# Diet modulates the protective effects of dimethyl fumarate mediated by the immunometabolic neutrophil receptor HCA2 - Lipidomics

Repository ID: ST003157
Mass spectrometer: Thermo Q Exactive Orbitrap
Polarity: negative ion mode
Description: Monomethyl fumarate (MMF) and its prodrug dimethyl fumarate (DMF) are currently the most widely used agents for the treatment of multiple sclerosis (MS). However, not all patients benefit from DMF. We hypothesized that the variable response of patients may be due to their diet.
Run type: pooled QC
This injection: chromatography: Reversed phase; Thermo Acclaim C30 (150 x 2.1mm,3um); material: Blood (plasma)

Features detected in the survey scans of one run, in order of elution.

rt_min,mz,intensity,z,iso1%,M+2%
7.75,1929.069,1.1e5,-,-,-
7.75,1810.066,1.1e5,1,92,-
7.75,1656.120,1.0e5,1,99,-
7.75,867.550,1.0e5,-,-,-
7.75,1068.539,1.0e5,1,50,-
7.75,1792.094,9.8e4,1,146,-
7.75,932.564,9.8e4,1,35,-
7.75,908.518,9.6e4,1,79,-
7.75,1071.512,9.4e4,-,-,-
7.75,1204.514,9.1e4,1,52,-
7.75,1606.105,9.0e4,1,126,88
7.75,1860.083,9.0e4,1,119,75
7.75,1136.526,7.7e4,1,70,-
7.75,1316.443,7.7e4,-,-,-
7.75,1139.499,7.4e4,-,-,-
7.75,1272.499,7.4e4,-,-,-
7.75,1530.431,7.0e4,-,-,-
7.75,1207.485,7.0e4,-,-,-
7.75,935.538,6.9e4,-,-,-
7.75,1003.525,6.8e4,-,-,-
7.75,1946.044,6.7e4,1,133,-
7.75,1408.477,6.2e4,-,-,-
7.75,2014.025,6.2e4,1,93,-
7.75,2083.006,5.9e4,-,-,-
7.75,1116.489,5.6e4,-,-,-
7.75,1222.483,5.4e4,-,-,-
7.75,1030.562,5.4e4,-,-,-
7.75,1048.502,5.3e4,-,-,-
7.75,1480.421,5.3e4,-,-,-
7.75,1098.549,5.1e4,1,70,-
7.75,1275.472,4.9e4,-,-,-
7.75,1235.520,4.7e4,-,-,-
7.75,1624.073,4.6e4,1,98,-
7.75,1745.088,4.5e4,-,-,-
7.75,1185.488,4.3e4,-,-,-
7.75,1452.414,4.3e4,-,-,-
7.75,1086.511,4.2e4,-,-,-
7.75,875.492,4.1e4,-,-,-
7.75,1166.536,3.9e4,-,-,-
7.75,1828.043,3.8e4,1,129,-
7.75,1649.078,3.5e4,-,-,-
7.75,943.478,3.3e4,-,-,-
7.75,953.509,2.9e4,-,-,-
7.75,1426.443,2.9e4,-,-,-
7.79,1258.484,3.3e5,1,64,19
7.79,1394.459,1.4e5,1,69,-
7.79,864.575,1.2e5,1,59,-
7.79,1044.494,1.1e5,1,61,-
7.79,1462.447,1.0e5,1,69,-
7.79,846.555,1.0e5,-,-,-
7.79,1878.053,9.9e4,1,130,59
7.79,1180.469,8.2e4,1,56,-
7.79,1340.488,6.4e4,1,72,-
7.79,894.586,6.3e4,-,-,-
7.79,769.542,5.8e4,-,-,-
7.79,1248.455,5.2e4,1,68,-
7.79,2064.035,5.1e4,-,-,-
7.79,1252.472,4.8e4,-,-,-
7.79,2218.980,4.6e4,-,-,-
7.79,1598.424,4.6e4,-,-,-
7.79,1384.428,4.5e4,-,-,-
7.79,1448.825,4.5e4,1,77,-
7.79,998.491,3.4e4,-,-,-
7.82,1000.550,6.7e4,-,-,-
7.82,795.559,4.9e4,-,-,-
7.82,1343.460,3.5e4,-,-,-
7.85,703.539,1.4e5,1,48,-
7.85,893.535,1.4e5,-,-,-
7.85,1663.079,1.2e5,1,88,-
7.85,862.562,1.1e5,1,62,-
7.85,1799.055,1.1e5,1,82,-
7.85,1867.041,9.1e4,1,95,-
7.85,1029.510,8.0e4,-,-,-
7.85,1469.403,7.2e4,-,-,-
7.85,1935.026,6.9e4,-,-,-
7.85,1015.470,5.8e4,-,-,-
7.85,899.536,5.4e4,-,-,-
7.85,808.549,4.9e4,-,-,-
7.85,2139.973,4.8e4,-,-,-
7.85,1009.463,4.2e4,-,-,-
7.85,1123.452,3.7e4,-,-,-
7.87,1265.441,2.8e5,1,58,28
7.87,1093.418,1.9e5,1,49,-
7.87,915.478,1.7e5,1,45,43
7.87,1333.429,1.5e5,1,75,-
7.87,983.464,1.4e5,1,57,41
7.87,1738.023,1.3e5,1,80,-
7.87,942.497,1.2e5,-,-,-
7.87,1075.496,1.1e5,1,36,-
7.87,1717.046,1.1e5,-,-,-
7.87,1731.067,9.9e4,-,-,-
7.87,1873.998,9.9e4,1,103,51
7.87,939.523,9.4e4,-,-,-
7.87,1211.471,9.2e4,1,55,-
7.87,1806.009,8.6e4,1,122,89
7.87,1749.042,8.5e4,1,103,-
7.87,1279.459,8.4e4,-,-,-
7.87,1007.512,8.4e4,-,-,-
7.87,831.548,8.1e4,1,56,-
7.87,1229.393,7.9e4,-,-,-
7.87,1146.454,7.6e4,1,61,-
7.87,1682.056,7.4e4,-,-,-
7.87,1817.020,7.3e4,1,88,-
7.87,1613.063,7.3e4,1,118,-
7.87,2010.971,7.2e4,-,-,-
7.87,1255.409,7.0e4,-,-,-
7.87,1885.016,6.8e4,1,84,-
7.87,378.153,6.6e4,-,-,-
7.87,2071.997,6.5e4,-,-,-
7.87,2021.987,5.9e4,-,-,-
7.87,1145.442,5.8e4,-,-,-
7.87,1415.432,5.7e4,-,-,-
7.87,2003.010,5.4e4,-,-,-
7.87,1323.399,5.1e4,-,-,-
7.87,1037.520,4.2e4,-,-,-
7.87,1191.435,4.1e4,-,-,-
7.87,1165.485,4.0e4,-,-,-
7.87,1638.069,3.7e4,-,-,-
7.87,2159.970,3.3e4,-,-,-
7.90,957.444,1.7e5,1,51,-
7.90,1025.432,1.6e5,1,47,-
7.90,1401.415,1.3e5,1,78,-
7.90,857.433,1.0e5,-,-,-
7.90,1010.484,9.8e4,-,-,-
7.90,602.483,9.7e4,-,-,-
7.90,1162.409,9.0e4,-,-,-
7.90,1143.484,8.2e4,1,62,-
7.90,1078.466,7.6e4,-,-,-
7.90,987.479,5.6e4,-,-,-
7.93,1051.452,1.2e5,1,44,38
7.93,1119.436,9.4e4,1,55,-
7.93,1109.694,8.9e4,1,52,-
7.96,1108.467,1.8e5,1,70,-
7.96,1775.053,1.6e5,1,90,50
7.96,1639.079,1.5e5,1,110,53
7.96,1707.064,1.5e5,1,89,59
7.96,1843.039,9.8e4,1,119,-
7.96,1979.017,9.1e4,-,-,-
7.96,1022.493,8.5e4,-,-,-
7.96,1187.424,8.3e4,1,52,-
7.96,1063.691,7.0e4,-,-,-
7.96,1901.001,6.1e4,-,-,-
7.96,943.495,5.4e4,-,-,-
7.96,1700.105,5.2e4,1,111,-
7.96,1633.122,5.0e4,-,-,-
7.96,782.534,4.5e4,-,-,-
7.96,2050.001,4.1e4,-,-,-
7.96,1380.413,4.1e4,-,-,-
7.96,1215.438,2.8e4,-,-,-
7.96,1262.526,2.7e4,-,-,-
7.99,1608.119,3.0e5,1,92,56
7.99,1744.095,2.8e5,1,80,62
7.99,1676.108,2.6e5,1,98,51
7.99,1302.471,2.4e5,1,49,-
7.99,1812.079,2.3e5,1,87,56
7.99,1040.480,2.1e5,1,64,-
7.99,816.532,2.0e5,1,57,33
7.99,1733.082,1.9e5,1,87,60
7.99,840.578,1.7e5,1,45,-
7.99,1665.095,1.6e5,1,118,55
7.99,870.587,1.5e5,1,43,-
7.99,1880.070,1.4e5,1,105,93
7.99,843.551,1.4e5,1,44,-
7.99,1801.068,1.4e5,1,111,75
7.99,1869.051,1.4e5,1,131,58
7.99,1047.512,1.3e5,1,84,-
7.99,1112.528,1.2e5,1,53,-
7.99,1911.025,1.2e5,1,73,50
7.99,1248.501,1.2e5,1,45,-
7.99,1937.037,1.1e5,1,66,67
7.99,1092.493,1.1e5,-,-,-
7.99,1948.061,1.0e5,1,104,84
7.99,1718.077,1.0e5,1,67,-
7.99,1183.485,9.4e4,-,-,-
7.99,979.525,8.9e4,-,-,-
7.99,2005.016,8.5e4,1,117,73
7.99,712.494,8.4e4,-,-,-
7.99,1316.490,8.4e4,1,50,-
7.99,2073.016,8.2e4,1,94,-
7.99,911.538,7.9e4,-,-,-
7.99,1251.469,7.7e4,-,-,-
7.99,1768.096,7.5e4,1,62,-
7.99,2016.035,7.4e4,1,92,-
7.99,1181.517,7.2e4,-,-,-
7.99,1787.068,7.1e4,-,-,-
7.99,1228.465,6.8e4,-,-,-
7.99,1160.480,6.7e4,1,55,-
7.99,2114.982,6.2e4,-,-,-
7.99,405.189,6.2e4,-,-,-
7.99,1650.094,6.1e4,1,109,-
7.99,1582.103,5.7e4,1,110,-
7.99,2047.001,5.5e4,1,110,-
7.99,1836.078,5.2e4,-,-,-
7.99,2037.992,4.2e4,-,-,-
7.99,1983.016,3.7e4,-,-,-
8.03,1155.484,2.7e5,1,77,34
8.03,1223.471,1.6e5,1,83,45
8.03,972.493,1.5e5,-,-,-
8.03,1176.452,1.5e5,1,64,-
8.03,1291.461,1.2e5,1,87,40
8.03,968.564,1.1e5,-,-,-
8.03,1044.539,1.0e5,1,44,-
8.03,976.551,1.0e5,1,55,-
8.03,1244.439,9.7e4,1,49,-
8.03,1359.447,8.5e4,1,98,53
8.03,1115.498,8.3e4,1,77,-
8.03,908.563,8.2e4,-,-,-
8.03,1312.426,7.4e4,1,49,-
8.03,752.522,6.8e4,-,-,-
8.03,1074.549,6.1e4,-,-,-
8.03,1024.506,6.1e4,-,-,-
8.03,954.506,5.0e4,-,-,-
8.03,2086.021,5.0e4,-,-,-
8.03,1009.480,4.3e4,-,-,-
8.03,1081.482,4.2e4,-,-,-
8.03,1956.012,3.3e4,-,-,-
8.08,762.507,3.2e5,1,45,-
8.08,1173.457,1.9e5,1,30,-
8.08,1370.460,1.8e5,1,54,35
8.08,684.543,1.1e5,-,-,-
8.08,730.549,9.4e4,-,-,-
8.08,1438.448,9.3e4,-,-,-
8.08,1751.047,7.8e4,-,-,-
8.08,1684.069,7.7e4,-,-,-
8.08,1887.024,6.6e4,1,89,-
8.08,1006.563,6.6e4,-,-,-
8.08,1615.074,6.2e4,-,-,-
8.08,880.533,6.1e4,1,56,-
8.08,830.498,5.9e4,-,-,-
8.08,1428.425,5.7e4,-,-,-
8.08,2140.992,5.3e4,1,132,-
8.08,1574.422,5.3e4,-,-,-
8.08,948.520,4.8e4,-,-,-
8.08,1384.477,4.7e4,-,-,-
8.08,2024.006,4.3e4,-,-,-
8.08,891.478,4.1e4,-,-,-
8.08,938.577,3.9e4,-,-,-
8.08,898.486,3.8e4,-,-,-
8.12,1037.482,3.2e5,1,54,19
8.12,716.569,2.9e5,-,-,-
8.12,1105.470,2.2e5,1,60,-
8.12,762.575,2.1e5,1,45,-
8.12,1241.443,1.2e5,1,56,-
8.12,1309.431,8.7e4,-,-,-
8.12,1180.516,7.8e4,-,-,-
8.12,1506.434,7.6e4,-,-,-
8.12,1377.420,7.5e4,-,-,-
8.12,1036.552,6.4e4,-,-,-
8.12,782.499,6.1e4,-,-,-
8.12,1095.439,4.3e4,-,-,-
8.12,823.599,3.6e4,-,-,-
8.12,1319.460,3.5e4,-,-,-
8.12,1027.453,3.3e4,-,-,-
8.12,1051.500,2.8e4,-,-,-
8.17,1542.832,1.3e5,1,83,38
8.17,1610.819,5.9e4,1,92,55
8.17,736.494,4.5e4,-,-,-
8.17,926.594,2.8e4,-,-,-
8.17,311.202,2.7e4,-,-,-
8.20,927.525,2.7e5,1,49,15
8.20,995.513,1.7e5,1,45,-
8.20,1064.506,8.3e4,-,-,-
8.20,1267.458,4.8e4,1,76,-
8.20,792.862,3.9e4,-,-,-
8.20,578.870,3.0e4,-,-,-
8.23,956.489,1.1e5,1,53,-
8.23,1131.488,1.0e5,1,57,-
8.23,1024.473,7.5e4,1,66,-
8.23,1199.474,7.0e4,1,51,-
8.23,909.554,6.1e4,1,54,-
8.23,804.520,4.6e4,-,-,-
8.23,906.550,3.9e4,1,68,-
8.23,1335.442,3.7e4,-,-,-
8.25,838.562,2.9e5,1,43,-
8.25,888.503,1.8e5,1,53,15
8.25,1092.461,4.7e4,-,-,-
8.25,1480.427,3.7e4,-,-,-
8.25,1266.430,2.8e4,-,-,-
8.25,778.542,2.8e4,-,-,-
8.28,784.551,9.3e4,-,-,-
8.28,724.874,5.2e4,-,-,-
8.28,874.485,4.0e4,-,-,-
8.28,994.475,3.6e4,-,-,-
8.28,769.504,3.5e4,-,-,-
8.28,1413.440,3.0e4,-,-,-
8.31,1004.509,3.1e5,1,56,-
8.31,1072.497,2.1e5,1,53,23
8.31,1140.484,1.8e5,1,60,22
8.31,1208.473,1.4e5,1,56,-
8.31,856.534,1.4e5,-,-,-
8.31,924.522,1.2e5,-,-,-
8.31,1276.459,9.5e4,1,52,-
8.31,1060.499,7.3e4,-,-,-
8.31,806.497,6.5e4,1,50,-
8.31,1128.485,5.5e4,-,-,-
8.31,1082.451,4.9e4,-,-,-
8.31,860.582,4.8e4,-,-,-
8.31,534.926,4.2e4,-,-,-
8.31,926.489,3.9e4,-,-,-
8.31,1150.435,2.7e4,-,-,-
8.34,846.531,2.1e5,1,54,-
8.34,1221.783,1.8e5,1,77,-
8.34,1238.773,1.1e5,1,95,-
8.34,870.542,6.8e4,-,-,-
8.34,1086.514,4.1e4,-,-,-
8.34,1062.463,4.0e4,-,-,-
8.34,1290.474,3.9e4,-,-,-
8.34,1222.488,3.1e4,-,-,-
8.37,849.614,2.6e5,-,-,-
8.37,728.525,2.1e5,1,40,-
8.37,1326.470,1.7e5,-,-,-
8.41,1258.484,2.6e5,1,68,-
8.41,1020.519,2.2e5,-,-,-
8.41,1064.479,1.9e5,-,-,-
8.41,1136.527,1.6e5,1,42,-
8.41,1962.049,1.5e5,-,-,-
8.41,1674.103,1.4e5,1,100,-
8.41,1088.506,1.4e5,-,-,-
8.41,2065.035,1.3e5,-,-,-
8.41,770.512,1.2e5,-,-,-
8.41,1204.516,1.0e5,-,-,-
8.41,1139.498,9.3e4,-,-,-
8.41,2030.031,6.6e4,-,-,-
8.45,908.519,2.4e5,1,57,44
8.45,1996.051,2.2e5,1,105,74
8.45,602.482,2.1e5,-,-,-
8.45,850.670,2.0e5,-,-,-
8.45,2665.613,1.7e5,1,146,-
8.45,897.555,1.7e5,-,-,-
8.45,1606.102,1.7e5,1,100,-
8.45,1044.493,1.7e5,1,52,51
8.45,2734.611,1.7e5,-,-,-
8.45,1742.091,1.6e5,1,62,-
8.45,1132.467,1.6e5,-,-,-
8.45,1810.073,1.5e5,1,73,-
8.45,1782.063,1.3e5,-,-,-
8.45,1771.105,1.3e5,-,-,-
8.45,1786.073,1.0e5,1,82,-
8.45,1918.033,1.0e5,-,-,-
8.45,1839.091,8.5e4,-,-,-
8.45,858.526,8.0e4,-,-,-
8.45,962.576,8.0e4,-,-,-
8.45,1066.481,7.6e4,-,-,-
8.45,1870.045,7.5e4,-,-,-
8.45,941.499,5.9e4,-,-,-
8.50,2631.616,3.3e5,1,59,53
8.50,1586.107,2.9e5,1,94,-
8.50,2429.670,2.8e5,-,-,-
8.50,761.583,2.8e5,1,43,-
8.50,2597.633,2.7e5,1,159,97
8.50,2324.667,2.7e5,-,-,-
8.50,932.564,2.6e5,1,66,-
8.50,894.587,2.5e5,1,75,-
8.50,867.550,2.4e5,-,-,-
8.50,2562.632,2.4e5,1,146,-
8.50,1654.095,2.1e5,1,61,-
8.50,737.537,2.0e5,-,-,-
8.50,1893.062,1.9e5,1,104,57
8.50,557.457,1.9e5,-,-,-
8.50,1632.119,1.8e5,1,88,-
8.50,1783.093,1.7e5,-,-,-
8.50,764.556,1.7e5,-,-,-
8.50,965.542,1.4e5,-,-,-
8.50,2698.612,1.4e5,1,146,94
8.50,1639.100,1.3e5,-,-,-
8.50,805.524,1.2e5,-,-,-
8.50,2802.595,1.1e5,-,-,-
8.50,1033.531,9.1e4,-,-,-
8.50,1923.048,7.0e4,-,-,-
8.50,882.549,5.7e4,-,-,-
8.55,1750.122,3.1e5,1,114,67
8.55,1087.503,2.4e5,-,-,-
8.55,820.572,2.3e5,-,-,-
8.55,976.506,2.2e5,1,47,-
8.55,1579.142,2.1e5,1,136,64
8.55,1648.130,2.1e5,-,-,-
8.55,1000.550,1.8e5,1,72,-
8.55,1068.539,1.7e5,1,57,-
8.55,1715.103,1.7e5,-,-,-
8.55,745.502,1.6e5,-,-,-
8.55,935.539,1.4e5,-,-,-
8.55,1961.047,1.4e5,-,-,-
8.55,846.587,1.2e5,-,-,-
8.55,2064.031,9.6e4,-,-,-
8.55,405.189,7.9e4,-,-,-
8.55,1134.468,7.5e4,-,-,-
8.55,1101.518,7.4e4,-,-,-
8.55,1205.517,5.4e4,-,-,-
8.61,1818.111,2.4e5,1,120,-
8.61,818.517,2.2e5,1,57,-
8.61,1003.525,1.5e5,-,-,-
8.61,886.510,1.4e5,-,-,-
8.61,1888.098,1.4e5,-,-,-
8.61,1955.082,1.3e5,-,-,-
8.61,1071.511,1.3e5,-,-,-
8.61,890.593,1.2e5,-,-,-
8.61,1854.049,1.0e5,1,80,-
8.61,1156.493,7.1e4,-,-,-
8.65,781.632,3.2e5,-,-,-
8.65,1148.527,3.1e5,-,-,-
